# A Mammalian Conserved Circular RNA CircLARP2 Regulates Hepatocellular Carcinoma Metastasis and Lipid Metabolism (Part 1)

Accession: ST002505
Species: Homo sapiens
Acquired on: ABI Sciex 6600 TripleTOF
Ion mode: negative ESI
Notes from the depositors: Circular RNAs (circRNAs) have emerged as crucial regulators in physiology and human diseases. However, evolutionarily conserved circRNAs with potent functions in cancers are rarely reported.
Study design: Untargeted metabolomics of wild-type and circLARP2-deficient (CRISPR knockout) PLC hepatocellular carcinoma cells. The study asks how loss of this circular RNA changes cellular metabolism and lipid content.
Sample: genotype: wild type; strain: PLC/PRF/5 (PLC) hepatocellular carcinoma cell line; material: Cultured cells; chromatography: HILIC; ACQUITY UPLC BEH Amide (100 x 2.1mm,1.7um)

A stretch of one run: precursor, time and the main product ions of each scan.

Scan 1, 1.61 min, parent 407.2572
"59.0129","0.09"; "78.9581","0.51"; "96.9582","0.04"; "110.9842","0.48"
"115.0381","0.04"; "129.0560","0.11"; "167.0094","1.00"; "239.2367","0.58"
"375.2231","0.07"

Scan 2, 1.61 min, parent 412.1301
"110.9857","0.05"; "115.0411","1.00"; "167.0094","0.05"; "239.2346","0.08"
"353.0484","0.09"; "354.0577","0.06"; "375.0299","0.08"; "376.0156","0.06"
"376.0483","0.08"; "407.2536","0.08"

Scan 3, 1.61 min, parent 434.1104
"59.0118","0.13"; "110.9827","0.13"; "115.0381","0.33"; "134.0453","0.20"
"167.0076","0.20"; "266.2640","0.13"; "354.0497","0.13"; "375.0054","0.20"
"375.0299","1.00"; "376.0292","0.20"

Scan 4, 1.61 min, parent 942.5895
"129.0623","0.25"; "156.9794","0.25"; "156.9935","0.25"; "182.0343","0.25"
"183.0633","0.25"; "197.0391","0.25"; "375.0190","0.50"; "770.5456","1.00"
"770.5729","1.00"; "942.5938","1.00"

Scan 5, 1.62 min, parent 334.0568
"65.0118","0.12"; "74.0052","0.23"; "107.0379","0.12"; "115.0411","0.12"
"134.0469","1.00"; "246.1891","0.12"

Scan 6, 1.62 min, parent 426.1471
"129.0559","1.00"; "134.0437","0.05"

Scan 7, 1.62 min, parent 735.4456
"134.0388","0.09"; "134.0486","0.18"; "301.2158","0.27"; "620.3541","0.18"
"657.4584","1.00"; "658.4640","0.18"; "661.4384","0.18"; "661.5432","0.18"
"685.5302","0.18"; "735.4371","0.36"

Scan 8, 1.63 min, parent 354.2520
"79.9563","0.95"; "80.9659","0.23"; "93.0374","1.00"; "94.0404","0.39"
"157.0023","0.23"; "195.0481","0.31"; "196.0541","0.48"; "245.0990","0.23"
"274.0958","0.39"; "290.0999","0.31"

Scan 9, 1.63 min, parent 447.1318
"59.0097","0.20"; "80.9191","0.20"; "134.0404","0.20"; "137.0719","0.20"
"149.0541","0.20"; "174.0626","0.20"; "211.0490","0.20"; "354.0497","0.40"
"433.2707","1.00"; "447.1322","0.40"

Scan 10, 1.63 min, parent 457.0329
"61.9899","0.13"; "134.0388","0.13"; "152.9963","0.26"; "353.0220","0.13"
"375.0271","1.00"; "376.0400","0.26"; "447.1263","0.13"; "447.2303","0.13"

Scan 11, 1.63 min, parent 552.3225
"61.9877","0.16"; "134.0453","0.48"; "140.0124","0.16"; "255.2328","1.00"
"283.2506","0.48"; "327.2265","0.48"; "327.2468","0.32"; "328.2313","0.16"
"375.0162","0.48"; "376.0319","0.16"

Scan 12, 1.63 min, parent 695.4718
"255.2283","1.00"; "256.2238","0.50"; "281.2487","1.00"; "327.2239","0.50"
"375.0217","0.50"; "391.2258","0.50"; "433.2707","0.50"; "478.3241","0.50"
"554.3761","0.50"; "695.4698","0.50"

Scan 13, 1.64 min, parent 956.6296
"115.0380","0.33"; "141.0135","0.33"; "187.0103","0.33"; "196.0679","0.33"
"197.0154","0.33"; "197.0391","1.00"; "211.0551","0.67"; "695.4550","0.67"
"770.5650","0.67"; "956.6359","0.67"

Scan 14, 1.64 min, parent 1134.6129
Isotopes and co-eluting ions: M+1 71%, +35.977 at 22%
"197.0430","0.12"; "353.0457","0.12"; "375.0353","0.37"; "1134.6272","1.00"

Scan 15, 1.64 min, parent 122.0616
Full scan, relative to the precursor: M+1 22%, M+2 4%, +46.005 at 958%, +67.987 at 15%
"61.9910","0.67"; "81.9538","0.33"; "93.0320","1.00"

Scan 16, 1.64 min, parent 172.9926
"76.9730","0.37"; "79.9563","0.74"; "92.0480","0.37"; "108.0477","1.00"
"121.0510","0.55"; "122.0611","0.92"; "136.9419","0.55"; "143.0649","0.37"
"150.0576","0.37"; "166.0538","0.37"

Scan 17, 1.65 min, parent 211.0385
"59.0172","0.67"; "61.9877","0.33"; "79.0542","0.33"; "115.0410","0.33"
"123.0302","1.00"; "129.0607","1.00"; "153.0223","0.33"; "165.0034","0.33"
"181.0290","0.33"

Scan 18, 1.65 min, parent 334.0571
"41.9999","0.50"; "61.9910","1.00"; "74.0064","1.00"; "115.0365","0.50"
"129.0527","0.50"; "134.0485","0.50"

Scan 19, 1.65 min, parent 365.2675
"99.0014","0.13"; "109.0769","0.13"; "117.0360","0.20"; "132.0130","0.27"
"137.0685","0.13"; "149.0626","0.20"; "169.0987","1.00"; "174.0514","0.13"
"255.1183","0.27"; "283.2624","0.20"

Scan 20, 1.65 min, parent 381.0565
"61.9877","0.33"; "80.9216","0.33"; "115.0350","0.33"; "132.0017","0.33"
"134.0469","1.00"; "149.0609","0.33"; "169.1060","0.67"; "171.0980","0.33"
"174.0589","0.33"; "255.1049","0.33"

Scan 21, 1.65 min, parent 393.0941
"59.0129","1.00"; "61.9888","0.33"; "78.9605","0.33"; "110.9871","0.33"
"115.0365","0.33"; "167.0148","0.33"; "241.0592","0.33"; "283.0850","0.67"
"357.1180","0.67"; "381.2212","0.33"

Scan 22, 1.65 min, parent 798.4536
"61.9865","0.37"; "255.2350","0.25"; "281.2487","1.00"; "307.2744","0.25"
"309.2604","0.25"; "716.5225","0.62"; "724.5186","0.25"; "735.4218","0.25"
"746.5483","0.49"; "748.5307","0.25"

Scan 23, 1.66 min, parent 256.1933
"61.9877","1.00"; "96.9624","1.00"

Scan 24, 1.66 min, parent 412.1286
"115.0410","1.00"; "376.0373","0.06"

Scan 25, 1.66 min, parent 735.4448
"158.0233","0.09"; "255.1093","0.09"; "281.1003","0.09"; "281.2534","0.09"
"526.3499","0.09"; "620.3785","0.34"; "620.4030","0.14"; "657.4763","1.00"
"658.4495","0.14"; "685.5264","0.14"

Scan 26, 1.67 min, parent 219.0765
"42.0008","1.00"; "59.0194","1.00"; "61.9899","0.34"; "74.0198","0.34"
"74.0282","0.34"; "78.9231","0.66"; "84.0133","0.66"; "93.0388","1.00"
"113.0319","0.66"; "132.0485","1.00"

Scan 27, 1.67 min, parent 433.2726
"59.0129","0.11"; "78.9593","0.19"; "110.9827","0.72"; "115.0381","0.11"
"129.0575","0.24"; "134.0502","0.19"; "167.0130","1.00"; "265.2538","0.69"
"375.0271","0.28"; "376.0292","0.15"

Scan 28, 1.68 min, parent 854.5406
"61.9866","0.19"; "281.2534","0.19"; "700.5261","0.19"; "772.4853","0.19"
"772.5087","0.29"; "772.5361","0.59"; "779.6055","0.19"; "780.5356","0.39"
"780.5828","1.00"; "804.5862","0.29"

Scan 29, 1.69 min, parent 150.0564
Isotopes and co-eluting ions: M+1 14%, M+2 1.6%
"41.9963","0.20"; "78.9606","0.20"; "92.0238","0.40"; "93.0307","0.40"
"107.0409","0.60"; "114.9387","1.00"; "120.0483","0.40"; "121.0558","0.60"
"122.0597","0.60"; "150.0594","0.60"

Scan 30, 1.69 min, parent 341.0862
"59.0140","1.00"; "61.9910","0.33"; "74.0258","0.33"; "96.9403","0.33"
"115.0487","0.33"; "129.0544","0.33"; "146.0791","0.33"; "275.1112","0.33"
"283.2579","0.33"
